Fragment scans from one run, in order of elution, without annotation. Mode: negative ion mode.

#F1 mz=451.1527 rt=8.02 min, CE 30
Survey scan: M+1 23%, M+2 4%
(61.9871,93.8); (99.9695,9.3); (164.0345,100.0); (164.9089,10.3); (164.9226,15.0); (174.9564,8.5); (210.7571,9.4); (388.1587,68.5)
(432.0211,12.8)

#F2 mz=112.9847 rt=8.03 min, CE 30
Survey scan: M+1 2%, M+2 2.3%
(68.9946,100.0); (112.9850,3.3)

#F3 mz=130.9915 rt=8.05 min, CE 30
(61.9872,100.0)

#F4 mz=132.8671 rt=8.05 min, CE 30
(61.9872,4.7); (68.9946,53.1); (112.9849,15.8); (132.8672,100.0)

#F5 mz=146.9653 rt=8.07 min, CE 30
(61.9872,100.0); (87.9242,4.3)

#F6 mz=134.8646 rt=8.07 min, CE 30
(91.9221,1.5); (134.8647,100.0)

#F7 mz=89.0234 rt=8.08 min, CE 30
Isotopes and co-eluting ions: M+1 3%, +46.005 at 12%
(53.1864,3.3); (53.2051,3.2); (59.0978,3.5); (69.9952,3.7); (78.6005,3.4); (82.3272,3.6); (89.0234,100.0)

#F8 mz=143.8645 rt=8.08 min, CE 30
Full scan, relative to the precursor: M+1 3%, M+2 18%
(54.9482,9.7); (79.9564,100.0); (89.0962,9.8); (143.8648,82.5)

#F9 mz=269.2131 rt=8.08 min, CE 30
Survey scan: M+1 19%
(122.0407,3.6); (164.8796,4.3); (164.9231,4.6); (164.9354,10.8); (164.9846,6.6); (269.2132,100.0)

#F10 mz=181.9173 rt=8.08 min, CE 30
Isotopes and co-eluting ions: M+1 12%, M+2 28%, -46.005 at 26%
(61.9872,4.4); (68.9946,57.8); (112.9847,100.0); (153.9221,3.3)

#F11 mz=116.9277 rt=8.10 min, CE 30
(66.0086,7.5); (73.0283,1.6); (90.0084,1.6); (99.9249,27.4); (100.9249,1.1); (101.9457,0.9); (116.9278,100.0)

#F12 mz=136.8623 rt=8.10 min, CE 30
(66.0787,2.9); (92.9189,15.7); (93.0335,13.7); (108.0208,3.7); (136.8622,100.0)

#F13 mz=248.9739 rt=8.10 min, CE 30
(68.9945,51.4); (121.0103,51.4); (147.9128,56.4); (164.9270,100.0); (197.0247,56.8); (248.9744,79.2)

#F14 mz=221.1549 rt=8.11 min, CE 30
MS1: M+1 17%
(57.9746,5.0); (164.9326,9.9); (184.8768,9.4); (221.1552,100.0)

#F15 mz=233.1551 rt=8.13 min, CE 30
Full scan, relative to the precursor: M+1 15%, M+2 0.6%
(50.9722,1.1); (56.0475,1.4); (70.0097,1.2); (116.0900,1.6); (136.9312,1.9); (164.1791,1.7); (164.9269,6.2); (214.9155,1.8)
(233.1553,100.0)

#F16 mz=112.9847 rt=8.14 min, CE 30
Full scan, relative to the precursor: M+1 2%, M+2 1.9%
(68.9946,100.0); (112.9848,3.6)

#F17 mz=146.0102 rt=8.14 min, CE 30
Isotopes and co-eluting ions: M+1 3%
(61.9872,100.0); (101.9509,4.1); (102.9223,4.3)

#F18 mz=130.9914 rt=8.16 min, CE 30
(61.9872,100.0)

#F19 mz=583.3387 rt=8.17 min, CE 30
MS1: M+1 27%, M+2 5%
(61.9872,100.0)

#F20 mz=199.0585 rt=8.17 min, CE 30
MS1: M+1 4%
(61.9871,100.0); (162.8394,3.8); (164.9199,3.7); (164.9320,4.6)

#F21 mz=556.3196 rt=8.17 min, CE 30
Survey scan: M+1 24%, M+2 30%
(78.9579,10.3); (140.1120,5.4); (164.9253,12.4); (236.9329,6.3); (261.0823,5.3); (281.2497,100.0); (286.1201,6.1); (329.2701,5.3)
(476.1978,6.3); (506.3281,31.9)

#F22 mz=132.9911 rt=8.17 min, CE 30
(63.9913,4.2); (68.9946,100.0); (112.9846,29.9)

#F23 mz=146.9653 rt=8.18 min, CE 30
(61.9872,100.0); (87.9243,3.0)

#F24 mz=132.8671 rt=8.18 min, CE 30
(61.9870,1.9); (63.9914,3.0); (68.9946,59.9); (112.9847,15.5); (132.8672,100.0)

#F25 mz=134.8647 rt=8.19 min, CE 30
(65.0134,1.7); (91.0974,1.1); (91.9221,1.2); (110.0679,1.2); (134.8647,100.0)

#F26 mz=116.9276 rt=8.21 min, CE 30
(66.0085,4.6); (73.0283,1.4); (90.0088,0.9); (99.9249,25.1); (111.9882,0.8); (116.9277,100.0)

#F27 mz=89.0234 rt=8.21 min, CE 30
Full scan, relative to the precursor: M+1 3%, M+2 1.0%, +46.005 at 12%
(55.5881,4.0); (59.7759,4.0); (69.5211,4.5); (86.1307,3.8); (89.0234,100.0)

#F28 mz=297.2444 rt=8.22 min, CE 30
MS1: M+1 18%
(62.9134,5.1); (65.8850,5.3); (68.9945,10.5); (112.9848,35.0); (164.8266,6.3); (279.2331,15.1); (297.2442,100.0)

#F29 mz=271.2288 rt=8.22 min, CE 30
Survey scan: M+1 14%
(52.9444,4.8); (84.0085,5.2); (144.8715,6.2); (164.9227,6.7); (164.9340,9.4); (191.9975,6.7); (212.1501,6.2); (271.2290,100.0)

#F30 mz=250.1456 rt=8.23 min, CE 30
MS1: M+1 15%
(68.9944,1.4); (84.8964,0.8); (108.1183,0.9); (112.9845,2.3); (122.9155,0.8); (135.0848,1.0); (164.9261,1.3); (202.2422,0.9)
(205.1239,4.8); (220.1471,5.3); (250.1456,100.0)

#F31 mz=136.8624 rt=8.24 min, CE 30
(66.9764,3.0); (67.0300,3.1); (84.0483,3.9); (92.9190,8.6); (93.0334,7.2); (99.1093,3.4); (109.0507,4.1); (136.8621,100.0)

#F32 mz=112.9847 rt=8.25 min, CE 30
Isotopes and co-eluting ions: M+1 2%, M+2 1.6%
(68.9946,100.0); (112.9846,3.6)

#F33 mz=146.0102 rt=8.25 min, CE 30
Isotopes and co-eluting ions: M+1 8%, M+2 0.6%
(61.9872,100.0); (101.9509,3.9); (102.9225,4.7)

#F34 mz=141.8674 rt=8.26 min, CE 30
(52.9524,9.2); (58.2125,10.1); (87.4274,11.4); (96.7152,12.8); (99.9248,93.2); (141.8673,100.0)

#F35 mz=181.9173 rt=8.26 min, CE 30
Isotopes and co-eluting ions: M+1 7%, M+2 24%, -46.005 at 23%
(61.9871,3.9); (68.9946,53.2); (112.9847,100.0)

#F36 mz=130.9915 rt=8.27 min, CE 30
(61.9872,100.0)

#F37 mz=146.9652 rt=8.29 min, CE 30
(61.9872,100.0)

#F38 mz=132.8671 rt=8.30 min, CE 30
(61.9871,3.3); (63.9913,2.3); (68.9946,70.8); (112.9847,21.9); (115.9200,3.0); (132.8671,100.0)

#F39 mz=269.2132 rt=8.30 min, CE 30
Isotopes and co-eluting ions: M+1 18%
(66.9505,4.5); (67.9941,4.6); (96.8553,5.6); (98.1224,5.0); (164.9269,12.7); (269.2135,100.0)

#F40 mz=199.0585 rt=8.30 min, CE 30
(61.9872,100.0); (154.9001,5.7); (164.9237,4.8)

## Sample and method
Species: Homo sapiens
MS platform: Thermo Q Exactive Orbitrap
Treatment: normoxia (control)
Material: cultured cells
Strain: T24 bladder cancer cell line
Method: negative mode, reversed phase
Time: 24 h
Sample: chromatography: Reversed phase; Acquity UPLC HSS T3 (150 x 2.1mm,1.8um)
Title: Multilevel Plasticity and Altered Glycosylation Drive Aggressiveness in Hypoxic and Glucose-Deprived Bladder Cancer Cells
